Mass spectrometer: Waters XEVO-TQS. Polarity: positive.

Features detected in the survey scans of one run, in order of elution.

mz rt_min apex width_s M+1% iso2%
74.382 4.66 3.1e6 36 - -
156.420 4.66 3.1e6 22 - -
218.921 4.66 2.9e6 13 - -
173.070 4.66 2.5e6 8 - -
129.203 4.66 2.5e6 9 - -
184.917 4.66 2.0e6 9 - -
176.849 4.68 4.1e6 50 - -
99.359 4.68 4.0e6 23 - -
136.183 4.68 3.1e6 7 - -
176.656 4.68 3.1e6 26 - -
111.783 4.68 3.0e6 12 - -
112.296 4.68 2.8e6 9 - -
135.991 4.68 2.7e6 10 - -
55.616 4.70 3.0e6 39 - -
84.757 4.71 4.4e6 33 - -
97.118 4.71 3.8e6 81 - -
144.957 4.71 3.4e6 33 - -
159.366 4.71 3.2e6 11 - -
172.750 4.71 2.9e6 9 - -
155.908 4.71 2.9e6 6 - -
141.307 4.71 2.8e6 11 - -
85.333 4.71 2.8e6 11 - -
144.829 4.71 2.2e6 6 - -
216.872 4.73 5.7e6 15 - -
216.936 4.73 4.5e6 51 - -
140.922 4.73 3.9e6 138 - -
56.257 4.73 3.4e6 12 - -
143.676 4.73 3.3e6 7 - -
125.104 4.73 3.0e6 11 - -
87.895 4.73 2.7e6 5 - -
129.907 4.73 2.6e6 13 - -
185.110 4.73 2.0e6 8 - -
195.035 4.75 5.5e6 33 - -
217.192 4.75 4.6e6 52 - -
194.971 4.75 3.9e6 49 - -
216.616 4.75 3.5e6 32 - -
143.996 4.75 3.4e6 27 - -
61.060 4.75 3.0e6 9 - -
165.642 4.75 2.9e6 30 - -
88.087 4.75 2.8e6 13 - -
218.985 4.75 2.1e6 13 - -
217.000 4.76 5.6e6 35 - -
217.128 4.76 5.6e6 36 - -
195.420 4.76 4.1e6 25 - -
113.064 4.76 3.7e6 44 - -
194.715 4.76 3.2e6 35 - -
216.552 4.76 2.4e6 12 - -
129.011 4.76 2.3e6 14 - -
125.873 4.76 2.2e6 5 - -
279.114 4.78 4.5e6 50 - -
217.384 4.78 3.7e6 40 - -
182.804 4.78 3.7e6 76 - -
198.622 4.78 3.4e6 47 - -
140.730 4.78 3.3e6 80 - -
173.070 4.78 3.2e6 14 - -
148.799 4.78 3.2e6 9 - -
96.669 4.78 2.6e6 25 - -
216.808 4.80 4.6e6 45 - -
195.228 4.80 4.3e6 42 - -
128.434 4.80 4.3e6 43 - -
217.320 4.80 4.2e6 44 - -
194.907 4.80 4.0e6 39 - -
177.361 4.80 3.4e6 31 - -
279.370 4.80 3.3e6 34 - -
167.371 4.80 3.3e6 19 - -
144.060 4.80 3.0e6 19 - -
144.252 4.80 3.0e6 8 - -
144.701 4.80 2.4e6 10 - -
132.021 4.80 2.2e6 9 - -
216.680 4.81 4.4e6 32 - -
183.188 4.81 4.3e6 66 - -
56.129 4.81 4.0e6 64 - -
141.050 4.81 3.9e6 137 - -
122.350 4.81 3.8e6 53 - -
126.193 4.81 2.9e6 32 - -
60.996 4.81 2.3e6 4 - -
217.064 4.83 4.6e6 56 - -
216.744 4.83 4.6e6 49 - -
166.666 4.83 3.6e6 27 - -
217.448 4.83 3.4e6 17 - -
138.553 4.83 3.3e6 16 - -
166.602 4.85 5.3e6 38 - -
195.356 4.85 3.8e6 25 - -
115.882 4.85 3.6e6 178 - -
173.262 4.85 3.2e6 22 - -
138.617 4.85 3.2e6 30 - -
169.996 4.85 2.6e6 9 - -
217.256 4.86 4.2e6 42 - -
126.129 4.86 3.2e6 33 - -
129.267 4.86 2.3e6 8 - -
97.246 4.88 3.5e6 61 - -
98.334 4.88 3.4e6 16 - -
140.602 4.88 3.4e6 26 - -
55.937 4.88 3.2e6 37 - -
150.464 4.88 3.0e6 21 - -
85.269 4.88 2.9e6 38 - -
156.420 4.88 2.8e6 13 - -
97.053 4.90 4.3e6 55 - -
278.794 4.90 3.7e6 28 - -
142.523 4.90 3.7e6 9 - -
165.642 4.90 3.5e6 12 - -
143.484 4.90 3.4e6 18 - -
97.630 4.90 3.3e6 73 - -
160.583 4.90 3.2e6 6 - -
219.241 4.90 2.7e6 10 - -
113.000 4.90 2.6e6 9 - -
218.793 4.90 2.5e6 9 - -
194.779 4.91 4.9e6 11 - -
84.821 4.91 3.9e6 190 - -
96.797 4.91 3.4e6 45 - -
278.666 4.91 3.0e6 23 - -
171.085 4.91 2.4e6 6 - -
145.213 4.91 2.4e6 11 - -
87.447 4.93 4.5e6 101 - -
85.141 4.93 3.8e6 46 - -
84.885 4.93 3.7e6 64 - -
74.318 4.93 3.2e6 22 - -
173.326 4.93 2.9e6 12 - -
145.021 4.93 2.7e6 15 - -
116.138 4.93 2.5e6 11 - -
199.582 4.93 2.5e6 5 - -
177.361 4.93 2.4e6 13 - -
143.612 4.95 3.8e6 19 - -
116.202 4.95 3.6e6 41 - -
55.616 4.95 2.8e6 12 - -
126.321 4.95 2.7e6 10 - -
112.808 4.95 2.7e6 9 - -
85.333 4.95 2.2e6 7 - -
143.228 4.96 5.5e6 78 - -
185.046 4.96 3.7e6 38 - -
116.074 4.96 3.5e6 32 - -
84.693 4.96 3.2e6 65 - -
55.681 4.96 3.1e6 12 - -
182.612 4.96 3.0e6 14 - -
113.320 4.96 1.9e6 7 - -
97.566 4.98 4.1e6 27 - -
219.177 4.98 3.1e6 13 - -
184.917 4.98 2.6e6 9 - -
279.242 5.00 4.4e6 76 - -
180.435 5.00 3.9e6 49 - -
141.243 5.01 3.7e6 39 - -
97.310 5.01 3.5e6 27 - -
56.257 5.01 3.3e6 12 - -
144.893 5.01 2.6e6 9 - -
164.425 5.01 2.0e6 10 - -
176.785 5.03 4.1e6 28 - -
85.013 5.03 4.0e6 100 - -
96.989 5.03 3.7e6 89 - -
181.523 5.05 3.6e6 32 - -
166.666 5.05 3.4e6 5 - -
184.853 5.05 3.2e6 14 - -
216.680 5.05 2.8e6 8 - -
184.597 5.05 2.5e6 8 - -
125.809 5.05 2.4e6 18 - -
143.420 5.06 4.2e6 65 - -
116.074 5.06 3.9e6 27 - -
143.484 5.06 3.3e6 23 - -
172.750 5.06 3.1e6 9 - -
96.925 5.08 3.8e6 73 - -
111.911 5.08 3.4e6 6 - -
219.113 5.08 3.0e6 24 - -
148.671 5.08 2.8e6 14 - -
182.868 5.10 4.6e6 33 - -
125.296 5.10 3.8e6 30 - -
182.100 5.10 3.8e6 32 - -
124.656 5.10 2.9e6 13 - -
125.681 5.10 2.8e6 8 - -
199.390 5.10 2.7e6 24 - -
182.228 5.10 2.4e6 10 - -
145.213 5.11 3.5e6 9 - -
121.646 5.11 3.4e6 34 - -
199.454 5.11 3.1e6 4 - -
143.740 5.11 2.9e6 21 - -
98.462 5.11 2.8e6 27 - -
278.602 5.11 2.6e6 9 - -
144.637 5.11 2.2e6 16 - -
219.049 5.13 4.2e6 25 - -
143.548 5.13 3.9e6 37 - -
139.321 5.13 2.8e6 7 - -
121.582 5.13 2.7e6 18 - -
166.538 5.13 2.7e6 8 - -
183.381 5.13 2.5e6 14 - -
60.420 5.13 2.3e6 13 - -
161.351 5.15 3.2e6 23 - -
181.972 5.15 2.9e6 10 - -
185.302 5.15 2.5e6 10 - -
122.286 5.16 4.8e6 24 - -
261.505 5.16 4.6e6 17 - -
143.804 5.16 4.4e6 12 - -
117.547 5.16 3.2e6 14 - -
112.360 5.16 3.0e6 10 - -
111.847 5.16 2.9e6 19 - -
157.381 5.16 2.8e6 9 - -
125.809 5.18 3.2e6 17 - -
219.177 5.18 2.6e6 10 - -
261.441 5.20 4.8e6 17 - -
198.750 5.20 4.7e6 68 - -
239.605 5.20 4.3e6 10 - -
124.848 5.20 3.8e6 21 - -
177.233 5.20 3.7e6 44 - -
111.527 5.20 2.7e6 15 - -
113.000 5.20 2.5e6 11 - -
239.541 5.21 5.0e6 17 - -
160.903 5.21 3.4e6 20 - -
261.569 5.21 3.2e6 8 - -
171.213 5.21 3.2e6 11 - -
84.757 5.21 3.2e6 29 - -
84.629 5.21 3.1e6 31 - -
73.549 5.21 3.1e6 22 - -
150.528 5.21 2.6e6 7 - -
116.202 5.21 2.5e6 13 - -
111.719 5.21 2.4e6 6 - -
173.262 5.23 4.6e6 18 - -
141.563 5.23 4.2e6 15 - -
260.608 5.23 4.1e6 23 - -
199.582 5.23 4.0e6 92 - -
124.720 5.23 3.8e6 50 - -
185.110 5.23 3.1e6 19 - -
130.099 5.23 2.3e6 6 - -
142.395 5.23 2.2e6 7 - -
84.949 5.25 4.4e6 142 - -
141.499 5.25 3.8e6 10 - -
84.885 5.25 3.7e6 21 - -
156.420 5.25 3.4e6 10 - -
141.307 5.25 3.4e6 12 - -
126.065 5.25 3.4e6 20 - -
115.626 5.25 2.5e6 18 - -
177.297 5.26 4.1e6 17 - -
85.141 5.26 3.5e6 6 - -
55.809 5.26 3.3e6 15 - -
96.733 5.26 3.2e6 18 - -
87.447 5.26 3.0e6 28 - -
149.055 5.26 2.9e6 19 - -
115.690 5.26 2.8e6 27 - -
195.292 5.26 2.6e6 7 - -
177.361 5.26 2.6e6 6 - -
198.557 5.28 2.6e6 14 - -
112.104 5.30 4.3e6 53 - -
111.911 5.30 3.4e6 22 - -
279.434 5.30 2.8e6 6 - -
144.829 5.30 2.5e6 24 - -
218.857 5.31 2.0e6 9 - -
173.455 5.33 4.0e6 23 - -
182.164 5.35 2.2e6 6 - -
182.292 5.36 3.7e6 8 - -
113.064 5.36 3.4e6 5 - -
111.976 5.36 3.1e6 27 - -
181.844 5.36 3.1e6 6 - -
219.049 5.36 2.6e6 9 - -
217.256 5.36 2.3e6 12 - -
111.463 5.38 5.8e6 53 - -
176.785 5.38 3.3e6 15 - -
126.257 5.38 3.0e6 8 - -
185.238 5.38 3.0e6 20 - -
164.425 5.38 2.3e6 8 - -
115.562 5.38 2.1e6 10 - -
111.719 5.38 2.1e6 8 - -
143.996 5.40 4.2e6 57 - -
125.040 5.40 4.2e6 53 - -
85.205 5.40 4.0e6 63 - -
184.917 5.40 3.7e6 27 - -
184.597 5.40 3.6e6 25 - -
124.656 5.40 3.4e6 31 - -
198.557 5.40 3.4e6 6 - -
141.563 5.40 3.3e6 16 - -
172.750 5.40 3.0e6 13 - -
182.548 5.40 2.8e6 9 - -
148.863 5.40 2.5e6 9 - -
182.356 5.40 2.4e6 6 - -
183.445 5.40 2.0e6 6 - -
111.847 5.41 4.4e6 8 - -
182.036 5.41 4.1e6 47 - -
159.302 5.41 3.8e6 16 - -
112.296 5.41 3.8e6 34 - -
177.041 5.41 3.7e6 18 - -
55.937 5.41 3.6e6 48 - -
143.868 5.41 3.4e6 27 - -
219.177 5.41 3.2e6 9 - -
181.523 5.41 2.7e6 10 - -
166.859 5.43 4.8e6 65 - -
185.302 5.43 2.9e6 15 - -
125.360 5.43 2.8e6 14 - -
84.821 5.45 3.2e6 24 - -
127.730 5.46 5.6e6 96 - -
161.031 5.46 4.7e6 6 - -
166.794 5.46 4.4e6 185 - -
124.784 5.46 4.2e6 39 - -
140.730 5.46 3.9e6 38 - -
143.740 5.46 3.8e6 50 - -
184.789 5.46 3.7e6 33 - -
176.721 5.46 2.7e6 19 - -
124.976 5.48 4.2e6 59 - -
143.932 5.48 3.8e6 35 - -
110.503 5.48 3.5e6 28 - -
55.616 5.48 2.9e6 5 - -
117.483 5.48 2.9e6 18 - -
170.957 5.48 2.7e6 18 - -
98.270 5.50 4.0e6 124 - -
181.716 5.50 3.1e6 18 - -
144.381 5.50 2.9e6 5 - -
160.647 5.50 2.6e6 7 - -
143.420 5.50 2.5e6 6 - -
144.188 5.51 4.2e6 33 - -
138.553 5.51 3.7e6 29 - -
279.370 5.51 3.4e6 39 - -
204.257 5.51 3.3e6 30 - -
185.174 5.51 3.0e6 27 - -
96.733 5.51 2.9e6 10 - -
126.001 5.51 2.8e6 12 - -
96.989 5.51 2.7e6 7 - -
300.565 5.53 5.8e6 11 - -
185.110 5.53 4.9e6 9 - -
124.912 5.53 4.4e6 52 - -
184.981 5.53 4.1e6 25 - -
144.252 5.53 4.0e6 87 - -
143.676 5.53 3.9e6 30 - -
140.538 5.53 3.9e6 75 - -
183.509 5.53 3.6e6 25 - -
182.612 5.53 3.4e6 18 - -
185.366 5.53 3.3e6 9 - -
144.316 5.53 3.0e6 8 - -
111.847 5.53 2.7e6 11 - -
148.927 5.53 2.7e6 21 - -
305.496 5.55 5.3e6 14 - -
127.666 5.55 5.2e6 156 - -
167.179 5.55 4.6e6 121 - -
98.206 5.55 4.2e6 191 - -
56.193 5.55 4.1e6 59 - -
200.351 5.55 3.9e6 54 - -
141.178 5.55 3.8e6 164 - -
74.190 5.55 3.5e6 39 - -
304.599 5.55 3.4e6 9 - -
97.566 5.55 3.3e6 9 - -
140.602 5.55 3.1e6 51 - -
55.745 5.55 3.0e6 63 - -
299.797 5.56 5.9e6 15 - -
299.669 5.56 5.7e6 9 - -
305.560 5.56 4.8e6 12 - -
203.873 5.56 4.2e6 25 - -
140.666 5.56 3.9e6 154 - -
283.724 5.56 3.2e6 9 - -
85.141 5.56 3.1e6 12 - -
216.680 5.56 2.7e6 11 - -
283.596 5.58 5.9e6 10 - -
97.886 5.58 5.0e6 104 - -
183.573 5.58 5.0e6 85 - -
183.381 5.58 4.7e6 18 - -
283.660 5.58 4.5e6 7 - -
85.077 5.58 3.9e6 102 - -
184.853 5.58 3.5e6 31 - -
96.861 5.58 3.2e6 12 - -
283.981 5.58 2.9e6 9 - -
183.316 5.60 4.3e6 166 - -
167.371 5.60 4.3e6 19 - -
97.630 5.60 4.2e6 67 - -
138.617 5.60 4.0e6 10 - -
115.818 5.60 3.7e6 51 - -
204.065 5.60 3.6e6 39 - -
115.754 5.60 3.5e6 47 - -
300.757 5.60 3.3e6 8 - -
284.045 5.60 3.1e6 9 - -
199.454 5.60 2.9e6 5 - -
128.370 5.61 4.9e6 178 - -
300.629 5.61 4.4e6 12 - -
166.346 5.61 4.4e6 72 - -
56.065 5.61 4.0e6 123 - -
125.937 5.61 3.6e6 16 - -
124.336 5.61 3.4e6 30 - -
145.213 5.61 3.1e6 20 - -
182.292 5.61 3.0e6 19 - -
141.243 5.61 2.7e6 8 - -
198.557 5.61 2.1e6 6 - -
128.434 5.63 4.1e6 5 - -
112.040 5.63 3.8e6 55 - -
112.168 5.63 3.8e6 64 - -
204.193 5.63 3.6e6 24 - -
56.129 5.63 3.4e6 29 - -
204.385 5.63 3.0e6 19 - -
181.716 5.65 3.7e6 15 - -
55.681 5.65 3.6e6 36 - -
116.202 5.65 2.9e6 24 - -
185.046 5.65 2.7e6 5 - -
203.680 5.65 2.6e6 13 - -
85.205 5.65 2.4e6 12 - -
123.631 5.66 4.0e6 63 - -
144.060 5.66 3.7e6 62 - -
203.937 5.66 3.2e6 14 - -
84.757 5.66 3.2e6 8 - -
217.064 5.66 2.8e6 13 - -
170.893 5.68 3.8e6 15 - -
203.745 5.68 3.5e6 7 - -
143.868 5.68 3.3e6 40 - -
74.126 5.68 3.0e6 8 - -
144.957 5.68 2.7e6 19 - -
161.095 5.68 2.6e6 12 - -
144.701 5.68 2.5e6 11 - -
126.129 5.68 2.5e6 15 - -
149.055 5.70 3.0e6 12 - -
204.321 5.71 3.6e6 29 - -
73.805 5.71 3.4e6 12 - -
